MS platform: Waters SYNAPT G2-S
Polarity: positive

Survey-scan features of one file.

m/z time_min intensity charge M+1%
224.060 22.32 3.2e2 - -
235.178 22.32 2.4e2 - -
309.216 22.40 7.3e2 - -
794.715 22.40 4.3e2 - -
454.213 22.40 4.2e2 - -
287.125 22.40 3.3e2 - -
228.101 22.40 3.2e2 - -
215.126 22.40 2.6e2 - -
196.188 22.40 2.6e2 - -
401.264 22.46 5.7e2 - -
608.381 22.46 4.8e2 - -
782.714 22.46 4.5e2 - -
680.475 22.46 3.8e2 - -
490.052 22.46 3.2e2 - -
329.211 22.46 3.1e2 - -
236.202 22.46 2.4e2 - -
363.309 22.52 6.8e2 - -
218.107 22.52 5.7e2 - -
341.353 22.52 5.6e2 - -
810.747 22.52 5.0e2 - -
600.463 22.52 4.5e2 - -
457.272 22.52 4.4e2 - -
761.386 22.52 4.2e2 - -
291.993 22.52 4.2e2 - -
373.219 22.52 3.6e2 - -
782.143 22.60 1.4e3 - -
629.311 22.60 6.5e2 - -
711.207 22.60 4.5e2 - -
797.741 22.60 3.7e2 - -
213.239 22.60 3.7e2 - -
477.296 22.60 3.6e2 - -
367.153 22.60 3.6e2 - -
332.210 22.60 3.2e2 - -
170.135 22.66 7.6e2 - -
271.151 22.66 7.3e2 - -
614.182 22.66 7.2e2 - -
805.237 22.66 6.2e2 - -
405.224 22.66 4.7e2 - -
690.195 22.66 4.6e2 - -
297.216 22.66 4.0e2 - -
708.122 22.74 1.1e3 - -
824.767 22.74 5.4e2 - -
808.731 22.74 4.6e2 - -
318.278 22.74 4.3e2 - -
184.181 22.74 4.0e2 - -
278.107 22.74 3.9e2 - -
786.582 22.74 3.7e2 - -
685.432 22.74 3.4e2 - -
137.097 22.74 3.2e2 - -
628.495 22.74 2.6e2 - -
226.143 22.80 4.1e2 - -
469.387 22.80 3.9e2 - -
210.173 22.80 3.5e2 - -
238.193 22.80 3.0e2 - -
803.253 22.88 1.2e3 - -
305.156 22.88 1.2e3 - -
349.181 22.88 9.0e2 - -
499.149 22.88 7.3e2 - -
195.124 22.88 6.7e2 - -
786.597 22.88 5.4e2 - -
822.741 22.88 5.0e2 - -
784.146 22.88 4.6e2 - -
652.409 22.88 4.3e2 - -
520.329 22.88 3.8e2 - -
198.990 22.88 3.4e2 - -
134.118 22.94 1.8e3 - -
400.982 22.94 5.3e2 - -
753.235 22.94 4.5e2 - -
359.237 22.94 4.3e2 - -
331.150 22.94 4.2e2 - -
750.518 22.94 4.0e2 - -
837.769 22.94 4.0e2 - -
355.219 22.94 3.5e2 - -
585.286 22.99 6.3e2 - -
230.150 22.99 6.0e2 - -
750.560 22.99 4.2e2 - -
376.216 22.99 3.6e2 - -
308.232 22.99 3.5e2 - -
633.108 22.99 3.4e2 - -
526.427 22.99 3.0e2 - -
393.208 22.99 2.8e2 - -
709.123 23.07 7.6e2 - -
509.359 23.07 6.8e2 - -
644.492 23.07 5.3e2 - -
635.409 23.07 5.1e2 - -
815.637 23.07 4.5e2 - -
389.191 23.07 4.1e2 - -
170.165 23.07 3.6e2 - -
207.149 23.07 3.3e2 - -
454.209 23.07 3.1e2 - -
287.123 23.07 2.7e2 - -
782.131 23.13 5.8e2 - -
479.278 23.13 4.5e2 - -
343.015 23.13 4.2e2 - -
825.765 23.13 3.9e2 - -
838.762 23.13 3.7e2 - -
399.248 23.21 9.1e2 - -
717.360 23.21 5.2e2 - -
335.125 23.21 5.0e2 - -
223.063 23.21 4.4e2 - -
